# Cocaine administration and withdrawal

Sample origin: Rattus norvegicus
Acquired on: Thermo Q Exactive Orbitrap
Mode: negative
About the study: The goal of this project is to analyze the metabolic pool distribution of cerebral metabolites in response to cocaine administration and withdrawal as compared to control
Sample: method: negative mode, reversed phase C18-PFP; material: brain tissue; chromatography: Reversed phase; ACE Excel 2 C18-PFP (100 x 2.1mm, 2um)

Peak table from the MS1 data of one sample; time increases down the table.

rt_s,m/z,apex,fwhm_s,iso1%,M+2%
82,491.2,6.6e3,2,21,17
83,385.1,2.9e4,1,20,-
83,370.1,2.3e4,2,18,-
83,192.1,6.5e3,2,-,-
83,473.1,6.1e3,2,-,-
83,883.7,4.5e4,2,-,-
83,344.2,4.3e4,1,14,-
83,329.2,1.5e4,2,-,-
83,841.1,1.2e4,2,28,-
83,929.8,8.9e3,1,92,-
83,930.7,6.0e3,2,-,-
84,964.8,2.3e4,1,-,-
84,515.1,8.8e3,2,37,-
84,903.1,6.8e3,1,14,-
84,360.2,6.0e3,2,-,-
84,188.1,3.7e4,2,14,-
84,858.0,3.4e4,2,38,-
84,401.2,3.0e4,2,23,8
84,224.1,2.2e4,2,-,-
84,116.1,1.6e4,2,-,-
84,581.3,1.6e4,2,-,-
84,661.9,1.4e4,1,-,-
84,860.1,1.4e4,2,38,12
84,579.1,1.3e4,3,33,-
84,503.0,1.1e4,2,40,-
84,266.1,7.7e3,3,-,-
84,599.3,6.7e3,4,-,-
84,274.1,2.1e4,2,23,-
84,358.1,1.4e4,2,-,-
85,260.2,2.1e4,3,-,-
85,194.1,3.6e4,2,18,-
85,225.2,7.4e3,2,-,-
86,438.0,4.4e4,2,27,20
86,178.1,7.6e3,2,-,-
86,480.1,7.2e3,3,-,-
86,283.1,7.0e3,2,-,-
86,386.1,3.6e4,1,21,8
86,344.1,2.9e4,2,24,-
86,587.9,2.8e4,1,-,-
86,155.1,2.1e4,1,-,-
86,149.0,1.2e4,2,19,-
86,399.1,1.1e4,1,-,-
86,495.2,7.8e3,1,52,-
86,200.1,7.4e3,2,-,-
86,289.0,7.4e3,3,-,-
86,464.0,7.1e3,2,38,18
86,281.2,7.1e3,2,-,-
86,190.1,6.2e3,2,-,-
86,197.1,6.1e3,22,-,-
86,509.1,6.0e3,2,-,-
87,329.1,2.9e4,2,18,11
87,376.4,1.4e4,2,-,-
87,424.0,1.3e4,2,20,-
87,264.0,1.0e4,2,20,-
87,482.1,7.9e3,2,-,-
87,306.1,6.2e3,2,32,-
87,381.2,2.1e4,2,27,-
87,342.0,1.8e4,2,30,-
87,461.3,1.3e4,2,-,-
87,298.1,1.3e4,2,-,-
87,238.1,1.1e4,3,-,-
87,173.1,8.9e3,2,-,-
87,404.2,7.6e3,2,27,23
87,586.0,6.9e3,3,-,-
87,555.9,6.0e3,3,-,-
87,261.1,5.8e3,4,-,-
87,535.2,5.7e3,2,-,-
87,621.0,8.0e3,2,-,-
87,553.2,7.0e3,2,-,-
87,563.2,6.1e3,1,-,-
88,528.9,2.4e4,2,45,11
88,146.1,1.3e4,2,13,-
88,88.1,1.2e4,2,-,-
88,678.2,1.1e4,2,48,-
88,380.2,2.8e4,2,-,-
88,116.1,1.2e4,2,-,-
88,622.3,8.6e3,2,-,-
88,459.2,7.8e3,2,-,-
89,125.0,1.6e4,2,-,-
89,475.4,9.8e3,2,-,-
89,231.1,6.7e3,2,-,-
89,346.2,6.0e3,4,-,-
89,501.2,2.8e4,2,23,-
89,160.0,2.6e4,3,-,-
89,454.1,2.3e4,2,28,-
89,290.1,1.5e4,2,15,-
89,317.1,9.1e3,2,-,-
89,642.0,8.3e3,3,35,-
89,712.2,6.6e3,4,-,-
89,331.2,6.2e3,2,-,-
89,490.0,5.9e3,4,-,-
89,357.1,5.9e3,4,-,-
90,400.2,1.0e4,3,31,19
90,389.1,7.7e3,2,-,-
90,505.1,7.2e3,3,-,-
90,236.1,1.1e4,2,-,-
90,272.2,1.0e4,2,-,-
90,224.0,9.3e3,2,27,-
90,453.3,9.1e3,2,-,-
90,494.9,8.4e3,2,46,-
